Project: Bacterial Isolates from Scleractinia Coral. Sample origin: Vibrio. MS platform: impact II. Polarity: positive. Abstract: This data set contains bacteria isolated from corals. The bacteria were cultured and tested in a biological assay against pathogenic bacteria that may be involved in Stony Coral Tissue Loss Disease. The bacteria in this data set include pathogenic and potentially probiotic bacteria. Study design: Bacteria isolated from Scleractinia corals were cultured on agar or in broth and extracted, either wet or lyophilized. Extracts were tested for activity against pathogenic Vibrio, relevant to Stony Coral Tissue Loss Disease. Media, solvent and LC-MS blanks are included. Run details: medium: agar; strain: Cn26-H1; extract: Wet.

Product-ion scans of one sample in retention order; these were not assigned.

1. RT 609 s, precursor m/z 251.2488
vs (> 50 %): 251.2481 | s (15–50 %): 105.0333 | m (4–15 %): 165.1397 221.2007

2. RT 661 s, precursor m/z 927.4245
vs (> 50 %): 927.4224 | s (15–50 %): 412.1033 | m (4–15 %): 440.0984 503.1323 650.2974 925.4274 | w (≤ 4 %): 112.0754

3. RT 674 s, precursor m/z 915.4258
vs (> 50 %): 915.4228 | s (15–50 %): 412.1046 | m (4–15 %): 485.1220 503.1306 638.2994 | w (≤ 4 %): 112.0764 199.0153 398.0885

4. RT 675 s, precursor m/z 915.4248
vs (> 50 %): 915.4225 | s (15–50 %): 412.1041 | m (4–15 %): 485.1206 503.1316 638.2966 913.4274 | w (≤ 4 %): 112.0753

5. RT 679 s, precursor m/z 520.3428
vs (> 50 %): 115.0861 | s (15–50 %): 70.0648 520.3408 | m (4–15 %): 141.0653 223.0746

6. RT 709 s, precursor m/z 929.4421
vs (> 50 %): 929.4379 | s (15–50 %): 412.1046 | m (4–15 %): 440.1004 485.1202 503.1310 652.3144 927.4425 | w (≤ 4 %): 70.0645 311.2581 452.2788 739.3452

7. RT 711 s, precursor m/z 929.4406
vs (> 50 %): 929.4364 | s (15–50 %): 412.1028 | m (4–15 %): 440.0983 485.1212 503.1305 652.3124 927.4421 | w (≤ 4 %): 112.0750 199.0168 739.3433

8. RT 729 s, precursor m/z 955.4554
vs (> 50 %): 955.4525 | s (15–50 %): 412.1038 | m (4–15 %): 398.0883 440.0987 485.1201 503.1311 678.3260 953.4551 | w (≤ 4 %): 199.0151 278.0581 370.0923 765.3610

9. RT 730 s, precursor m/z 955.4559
vs (> 50 %): 955.4534 | s (15–50 %): 412.1037 503.1316 | m (4–15 %): 398.0885 440.0986 485.1210 678.3281 953.4587 | w (≤ 4 %): 112.0755 199.0167 252.0421 370.0946 650.3350 765.3578

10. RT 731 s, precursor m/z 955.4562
vs (> 50 %): 955.4532 | s (15–50 %): 412.1034 503.1317 | m (4–15 %): 398.0888 440.0992 485.1200 650.3348 678.3282 953.4594 | w (≤ 4 %): 112.0757 199.0160 335.0801 370.0920 394.0935 765.3586

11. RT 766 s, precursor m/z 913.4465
vs (> 50 %): 913.4423 | m (4–15 %): 503.1316 636.3177 911.4364 | w (≤ 4 %): 70.0650

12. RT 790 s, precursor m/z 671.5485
vs (> 50 %): 129.1019 335.2689 337.2844 | m (4–15 %): 84.0810 207.1739 317.2590 | w (≤ 4 %): 112.0756

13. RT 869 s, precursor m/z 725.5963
vs (> 50 %): 363.3001 | s (15–50 %): 129.1020 345.2900 385.2821 | m (4–15 %): 84.0806 | w (≤ 4 %): 95.0853 109.1013 112.0754 321.2898 361.2339

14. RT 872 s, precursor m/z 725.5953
vs (> 50 %): 363.3001 | s (15–50 %): 129.1020 345.2901 385.2820 | m (4–15 %): 84.0806 | w (≤ 4 %): 95.0852 109.1012 112.0756 235.2058 321.2900

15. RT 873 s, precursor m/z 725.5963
vs (> 50 %): 363.3003 | s (15–50 %): 129.1020 345.2900 364.3036 | m (4–15 %): 84.0806 385.2823 | w (≤ 4 %): 81.0698 95.0855 109.1012 112.0756 235.2057 321.2902

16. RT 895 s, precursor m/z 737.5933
vs (> 50 %): 373.2826 387.2981 | s (15–50 %): 385.2830

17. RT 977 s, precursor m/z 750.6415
vs (> 50 %): 115.0865 750.6334 | m (4–15 %): 70.0651 104.0704 141.0659

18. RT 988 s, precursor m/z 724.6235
vs (> 50 %): 115.0864 724.6170 | m (4–15 %): 70.0649 141.0660 351.2997

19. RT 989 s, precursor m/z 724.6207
vs (> 50 %): 115.0864 724.6180 | m (4–15 %): 70.0649 141.0649 351.2991

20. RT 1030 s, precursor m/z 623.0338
vs (> 50 %): 540.0070 623.0318 | s (15–50 %): 125.9912 248.0976 269.9377 289.9423 331.9544 351.9606 393.9716 413.9773 455.9880 | m (4–15 %): 186.9644 248.9806 291.9393 353.9563

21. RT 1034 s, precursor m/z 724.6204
vs (> 50 %): 115.0863 724.6177 | m (4–15 %): 70.0652 237.2211 351.3004

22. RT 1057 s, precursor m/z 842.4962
vs (> 50 %): 311.2585 842.4925 | m (4–15 %): 155.0103 237.2212 | w (≤ 4 %): 98.9850

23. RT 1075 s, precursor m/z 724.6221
vs (> 50 %): 115.0863 | s (15–50 %): 724.6187 | m (4–15 %): 70.0650 141.0664

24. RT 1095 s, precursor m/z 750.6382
vs (> 50 %): 115.0863 750.6332 | m (4–15 %): 70.0646 359.3043

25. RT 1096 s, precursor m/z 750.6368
vs (> 50 %): 115.0864 | s (15–50 %): 750.6344 | m (4–15 %): 70.0648 | w (≤ 4 %): 359.3059

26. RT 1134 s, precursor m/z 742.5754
vs (> 50 %): 115.0865 | s (15–50 %): 742.5752 | m (4–15 %): 70.0645 141.0651 351.3038

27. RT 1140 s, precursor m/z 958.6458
vs (> 50 %): 621.3090 | s (15–50 %): 271.2054 279.1147 335.1765 509.1854 | m (4–15 %): 223.0514 453.1232 565.2474 | w (≤ 4 %): 338.3404

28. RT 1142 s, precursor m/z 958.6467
vs (> 50 %): 621.3102 | s (15–50 %): 279.1142 335.1776 509.1859 | m (4–15 %): 223.0518 271.2059 453.1231 565.2480 958.6414 | w (≤ 4 %): 159.0805

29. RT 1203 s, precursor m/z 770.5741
vs (> 50 %): 115.0866 | s (15–50 %): 768.5887 770.5706 | m (4–15 %): 240.1007

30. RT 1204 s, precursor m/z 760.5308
vs (> 50 %): 115.0866 760.5312 | s (15–50 %): 196.0975 | m (4–15 %): 70.0649 101.0707

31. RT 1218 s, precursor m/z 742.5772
vs (> 50 %): 115.0865 | s (15–50 %): 742.5728 | m (4–15 %): 70.0652 197.0817 | w (≤ 4 %): 141.0657

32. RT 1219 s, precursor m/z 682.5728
vs (> 50 %): 115.0864 682.5707 | m (4–15 %): 201.1241

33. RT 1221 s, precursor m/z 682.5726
vs (> 50 %): 115.0865 682.5709 | m (4–15 %): 70.0648 305.2594 323.2684

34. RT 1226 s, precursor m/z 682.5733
vs (> 50 %): 115.0863 682.5703 | s (15–50 %): 70.0648 | m (4–15 %): 104.0703 323.2699

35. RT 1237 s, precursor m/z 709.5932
vs (> 50 %): 115.0864 | m (4–15 %): 70.0648 104.0698

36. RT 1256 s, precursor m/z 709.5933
vs (> 50 %): 115.0867 | m (4–15 %): 70.0653 | w (≤ 4 %): 86.0595

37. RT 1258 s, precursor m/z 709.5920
vs (> 50 %): 115.0865 | m (4–15 %): 70.0650 141.0668 | w (≤ 4 %): 83.0855

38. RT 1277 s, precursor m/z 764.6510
vs (> 50 %): 115.0865 | s (15–50 %): 764.6500 | m (4–15 %): 70.0649 196.0972 762.5482

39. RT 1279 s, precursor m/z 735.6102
vs (> 50 %): 115.0865 | m (4–15 %): 70.0651 | w (≤ 4 %): 104.0704 349.2850

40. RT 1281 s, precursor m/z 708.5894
vs (> 50 %): 115.0863 708.5861 | m (4–15 %): 70.0645 141.0652 351.3021

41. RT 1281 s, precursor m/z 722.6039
vs (> 50 %): 115.0863 722.6018 | m (4–15 %): 70.0650 196.0970 201.1231

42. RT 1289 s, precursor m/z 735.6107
vs (> 50 %): 115.0866 | m (4–15 %): 70.0647 141.0653 349.2863

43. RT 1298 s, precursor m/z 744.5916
vs (> 50 %): 196.0971 | s (15–50 %): 115.0864 | m (4–15 %): 184.0983 197.1005 726.5823 742.5750 744.5886 | w (≤ 4 %): 70.0651 81.0700 95.0855 121.1013 135.1171 153.0785 168.1018

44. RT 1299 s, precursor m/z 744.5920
vs (> 50 %): 196.0967 | s (15–50 %): 115.0864 | m (4–15 %): 81.0696 197.1000 726.5788 742.5734 | w (≤ 4 %): 95.0851 121.1005 168.1013 184.0973 232.1326 351.3013

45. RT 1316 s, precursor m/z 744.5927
vs (> 50 %): 196.0967 | s (15–50 %): 115.0863 | m (4–15 %): 197.0989 726.5812 742.5760 744.5891 | w (≤ 4 %): 81.0698 184.0970 236.1288

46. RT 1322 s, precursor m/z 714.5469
vs (> 50 %): 115.0864 | s (15–50 %): 714.5417 | m (4–15 %): 70.0649 141.0655

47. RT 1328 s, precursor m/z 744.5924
vs (> 50 %): 196.0967 | s (15–50 %): 115.0864 | m (4–15 %): 197.0999 726.5786 742.5753 | w (≤ 4 %): 70.0650 184.0967

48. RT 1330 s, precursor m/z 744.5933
vs (> 50 %): 196.0968 | s (15–50 %): 115.0864 | m (4–15 %): 70.0649 197.1003 726.5796 742.5745 | w (≤ 4 %): 95.0849 168.1019 236.1288 351.3026

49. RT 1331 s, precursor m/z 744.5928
vs (> 50 %): 196.0972 | s (15–50 %): 115.0867 | m (4–15 %): 70.0656 197.1002 726.5845 742.5761 | w (≤ 4 %): 168.1019 236.1286 351.3022

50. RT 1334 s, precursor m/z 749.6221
vs (> 50 %): 115.0865 | m (4–15 %): 70.0647 | w (≤ 4 %): 95.0850

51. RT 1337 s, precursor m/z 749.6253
vs (> 50 %): 115.0864 | m (4–15 %): 70.0648 196.0965

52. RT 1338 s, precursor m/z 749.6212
vs (> 50 %): 115.0863 | m (4–15 %): 70.0649 377.3159 | w (≤ 4 %): 359.3063

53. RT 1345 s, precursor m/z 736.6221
vs (> 50 %): 115.0863 736.6194 | s (15–50 %): 70.0652 | m (4–15 %): 141.0659

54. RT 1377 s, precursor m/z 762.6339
vs (> 50 %): 115.0864 762.6326 | s (15–50 %): 197.0809 | m (4–15 %): 70.0652 135.1160

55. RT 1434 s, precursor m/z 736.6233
vs (> 50 %): 115.0865 | s (15–50 %): 736.6192 | m (4–15 %): 70.0649 141.0661 351.2996

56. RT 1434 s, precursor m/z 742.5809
vs (> 50 %): 115.0866 | s (15–50 %): 742.5739 | m (4–15 %): 141.0671 377.3173 740.5581

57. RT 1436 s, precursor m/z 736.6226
vs (> 50 %): 115.0865 | s (15–50 %): 736.6188 | m (4–15 %): 70.0649 | w (≤ 4 %): 263.2388 351.2998
